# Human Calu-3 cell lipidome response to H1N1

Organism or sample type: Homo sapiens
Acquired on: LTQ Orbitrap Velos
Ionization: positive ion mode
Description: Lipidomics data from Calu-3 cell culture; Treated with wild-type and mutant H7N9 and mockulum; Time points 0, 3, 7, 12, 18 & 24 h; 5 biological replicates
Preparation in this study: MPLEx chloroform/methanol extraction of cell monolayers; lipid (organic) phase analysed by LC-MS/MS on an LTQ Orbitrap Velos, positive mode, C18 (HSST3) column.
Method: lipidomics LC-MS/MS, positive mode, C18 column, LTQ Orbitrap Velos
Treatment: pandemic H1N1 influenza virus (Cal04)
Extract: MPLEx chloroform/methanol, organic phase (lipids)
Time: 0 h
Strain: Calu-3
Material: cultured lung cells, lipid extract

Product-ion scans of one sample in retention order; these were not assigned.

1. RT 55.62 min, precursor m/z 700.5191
m/z 93.069 [3] 95.084 [10] 97.100 [7] 107.084 [4] 109.100 [6] 111.115 [3] 121.100 [10] 123.115 [5] 135.115 [10] 137.131 [3] 149.130 [5] 163.146 [3] 219.207 [4] 237.218 [5] 292.296 [17] 311.254 [100] 339.285 [9] 390.272 [14]

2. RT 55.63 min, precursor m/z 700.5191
m/z 311.238 [9] 413.069 [18] 419.389 [16] 525.495 [35] 537.478 [19] 580.752 [29] 611.758 [37] 680.364 [29] 682.620 [100] 683.524 [47] 693.656 [18]

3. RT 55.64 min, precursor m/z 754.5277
m/z 184.016 [2] 327.281 [1] 571.525 [4] 613.595 [100] 694.618 [14] 695.638 [28]

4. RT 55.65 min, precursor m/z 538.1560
m/z 149.043 [95] 150.042 [13] 151.039 [23] 167.053 [16] 221.081 [16] 223.062 [14] 281.047 [77] 282.048 [35] 283.044 [80] 299.058 [84] 300.058 [38] 301.055 [100] 343.011 [15] 344.971 [13] 346.969 [29] 361.022 [21] 416.032 [13] 417.029 [85]

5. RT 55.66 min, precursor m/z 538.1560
m/z 281.055 [9] 282.030 [5] 283.054 [12] 504.260 [4] 505.149 [39] 520.328 [8] 521.164 [100]

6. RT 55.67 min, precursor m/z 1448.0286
m/z 361.258 [9] 364.252 [28] 484.404 [2] 583.593 [9] 706.590 [4] 716.608 [2] 718.736 [2] 723.697 [5] 724.571 [100] 725.516 [1] 730.732 [2] 732.647 [2] 946.788 [19] 1089.103 [2]

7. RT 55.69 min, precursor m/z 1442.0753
m/z 658.656 [9] 692.617 [11] 695.698 [17] 706.558 [18] 708.542 [11] 718.625 [100] 719.715 [35] 720.623 [31] 721.661 [22] 722.635 [21] 723.635 [16] 724.591 [12] 735.662 [14] 736.760 [10] 741.869 [8] 749.038 [12] 940.935 [8] 1383.163 [7]

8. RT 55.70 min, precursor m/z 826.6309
m/z 184.045 [67] 238.014 [25] 443.346 [22] 521.422 [22] 604.719 [13] 767.550 [18] 770.376 [100] 783.606 [40] 794.871 [66] 796.034 [12] 797.139 [56] 808.976 [63]

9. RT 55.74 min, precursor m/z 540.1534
m/z 149.043 [80] 150.042 [20] 151.039 [70] 167.053 [15] 281.047 [23] 282.048 [26] 283.044 [87] 284.045 [34] 285.042 [37] 299.057 [26] 300.058 [27] 301.055 [100] 302.055 [35] 303.052 [43] 346.969 [31] 347.970 [20] 348.967 [26] 419.026 [29]

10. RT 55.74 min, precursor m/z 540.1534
m/z 281.117 [2] 282.060 [3] 283.046 [12] 284.062 [4] 285.037 [5] 506.195 [2] 507.149 [38] 522.290 [4] 523.162 [100] 524.003 [1]

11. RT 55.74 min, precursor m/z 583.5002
m/z 91.053 [14] 93.069 [26] 95.084 [41] 97.064 [24] 97.100 [12] 105.068 [10] 107.084 [22] 109.100 [22] 117.068 [8] 119.084 [14] 121.100 [32] 123.115 [9] 131.084 [8] 133.099 [11] 135.115 [17] 149.130 [7] 279.264 [100] 583.498 [25]

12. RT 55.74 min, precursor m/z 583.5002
m/z 130.972 [12] 153.126 [21] 157.056 [18] 171.109 [34] 279.337 [100] 311.747 [18] 345.062 [15] 351.276 [10] 455.716 [33] 467.473 [44] 483.396 [13] 491.566 [10] 494.870 [16] 510.812 [35] 551.069 [24] 556.262 [20] 566.090 [19] 567.580 [36]

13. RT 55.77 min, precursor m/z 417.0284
m/z 327.033 [16] 327.945 [22] 328.948 [100] 329.979 [10] 336.352 [2] 345.098 [1] 347.028 [5] 374.759 [2] 398.421 [3] 399.282 [2] 401.140 [4]

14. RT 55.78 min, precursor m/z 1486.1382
m/z 692.640 [2] 716.653 [1] 717.859 [5] 718.645 [87] 719.641 [5] 732.654 [14] 742.749 [2] 744.628 [4] 766.749 [3] 767.709 [5] 768.665 [100] 769.651 [6] 782.689 [14] 794.667 [2] 803.718 [1] 901.666 [6] 951.689 [9] 1427.221 [6]

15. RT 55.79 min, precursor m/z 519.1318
m/z 106.862 [3] 147.063 [7] 149.043 [74] 167.053 [9] 184.073 [3] 221.081 [14] 223.060 [7] 225.039 [7] 239.090 [3] 281.047 [91] 299.057 [100] 326.962 [9] 341.013 [12] 344.971 [36] 355.065 [4] 359.023 [14] 415.029 [17] 449.501 [3]

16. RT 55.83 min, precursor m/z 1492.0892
m/z 627.719 [28] 718.676 [66] 719.643 [100] 721.708 [15] 732.700 [47] 734.708 [48] 744.735 [18] 745.765 [14] 746.716 [28] 758.743 [41] 760.817 [48] 761.687 [19] 768.669 [50] 772.715 [58] 773.676 [53] 774.765 [24] 786.646 [16] 943.735 [22]

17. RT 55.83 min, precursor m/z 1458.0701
m/z 557.524 [15] 681.639 [30] 690.721 [40] 692.636 [48] 716.630 [57] 720.625 [10] 721.828 [16] 737.695 [18] 738.825 [7] 740.690 [100] 741.832 [8] 742.806 [21] 753.979 [7] 766.583 [28] 768.688 [45] 873.875 [8] 925.845 [8] 1399.070 [11]

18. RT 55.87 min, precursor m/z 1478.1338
m/z 716.620 [2] 717.698 [3] 718.623 [100] 719.668 [2] 732.641 [12] 734.525 [10] 735.688 [2] 742.604 [2] 743.658 [2] 744.650 [11] 748.740 [2] 758.688 [2] 760.601 [72] 761.619 [4] 774.611 [14] 901.680 [4] 943.638 [9] 1419.040 [6]

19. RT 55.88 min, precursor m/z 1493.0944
m/z 732.650 [1] 733.719 [2] 734.633 [93] 735.456 [4] 748.650 [13] 758.746 [1] 760.617 [100] 761.598 [4] 774.652 [15] 819.669 [1] 845.683 [1] 858.722 [1] 917.700 [6] 943.718 [7] 1435.197 [5]

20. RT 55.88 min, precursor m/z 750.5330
m/z 91.053 [86] 93.069 [85] 95.084 [84] 105.069 [71] 107.084 [58] 109.100 [40] 117.068 [37] 119.084 [90] 121.100 [57] 129.053 [34] 131.084 [52] 133.099 [66] 266.281 [77] 292.296 [76] 361.269 [43] 364.257 [34] 387.285 [100] 390.272 [35]

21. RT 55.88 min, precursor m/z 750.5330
m/z 184.118 [5] 202.957 [2] 361.282 [14] 364.294 [55] 386.304 [5] 387.470 [21] 388.395 [3] 390.365 [100] 580.597 [4] 588.813 [3] 593.697 [3] 609.585 [19] 652.557 [4] 692.470 [4] 704.650 [3] 705.541 [5] 706.396 [10] 732.542 [31]

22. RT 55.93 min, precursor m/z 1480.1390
m/z 718.665 [89] 719.646 [100] 720.651 [18] 732.628 [10] 733.691 [12] 734.634 [6] 735.667 [4] 744.676 [8] 745.657 [9] 760.636 [60] 761.640 [65] 762.658 [11] 774.668 [11] 775.682 [15] 902.746 [4] 943.786 [9] 944.708 [11] 1420.128 [8]

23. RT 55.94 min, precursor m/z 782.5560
m/z 95.084 [3] 97.100 [1] 109.100 [2] 123.115 [1] 146.980 [100] 184.071 [13] 239.233 [2] 265.249 [3] 441.232 [3] 467.246 [4] 504.337 [1] 577.511 [42] 599.492 [51] 723.483 [10] 782.554 [3]

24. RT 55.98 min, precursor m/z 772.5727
m/z 183.996 [100] 185.003 [4] 186.082 [3] 386.244 [2] 412.261 [4] 463.393 [1] 481.327 [5] 504.421 [2] 507.352 [2] 508.415 [1] 522.465 [1] 630.693 [1] 631.636 [16] 649.633 [5] 713.536 [12] 729.510 [89] 730.467 [1]

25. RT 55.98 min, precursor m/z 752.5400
m/z 91.053 [100] 93.069 [98] 95.084 [95] 105.068 [69] 107.084 [76] 109.100 [47] 117.068 [35] 119.084 [85] 121.099 [56] 129.053 [36] 131.084 [55] 133.099 [49] 266.281 [57] 267.285 [57] 292.295 [54] 293.300 [56] 388.288 [79] 389.291 [51]

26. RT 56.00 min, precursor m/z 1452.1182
m/z 690.579 [3] 691.679 [6] 692.617 [100] 693.690 [3] 706.714 [17] 718.598 [95] 719.524 [5] 732.633 [15] 734.561 [60] 735.668 [3] 748.729 [9] 760.585 [84] 774.683 [16] 875.696 [6] 901.751 [4] 917.691 [7] 943.738 [15] 1393.212 [10]

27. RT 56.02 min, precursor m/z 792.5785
m/z 184.051 [100] 262.229 [18] 373.423 [8] 446.277 [8] 493.372 [10] 526.367 [10] 600.789 [5] 611.966 [12] 612.763 [39] 614.714 [33] 630.893 [10] 733.609 [31]

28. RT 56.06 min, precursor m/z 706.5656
m/z 184.029 [70] 184.859 [3] 266.252 [100] 268.245 [7] 269.274 [2] 369.308 [3] 402.432 [4] 420.391 [7] 482.415 [2] 552.503 [3] 559.976 [4] 561.698 [5] 581.704 [2] 582.581 [4] 583.552 [15] 598.683 [2] 617.688 [2] 663.682 [3]

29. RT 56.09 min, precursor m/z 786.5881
m/z 184.077 [100] 349.108 [11] 367.236 [4] 602.765 [8] 645.574 [9] 655.386 [4] 663.643 [3] 689.330 [5] 727.544 [21] 768.683 [14] 769.547 [15]

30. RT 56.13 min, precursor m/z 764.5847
m/z 124.998 [3] 127.003 [1] 146.980 [2] 184.071 [100] 185.074 [42] 186.075 [44] 187.079 [10] 188.080 [2] 705.472 [1]
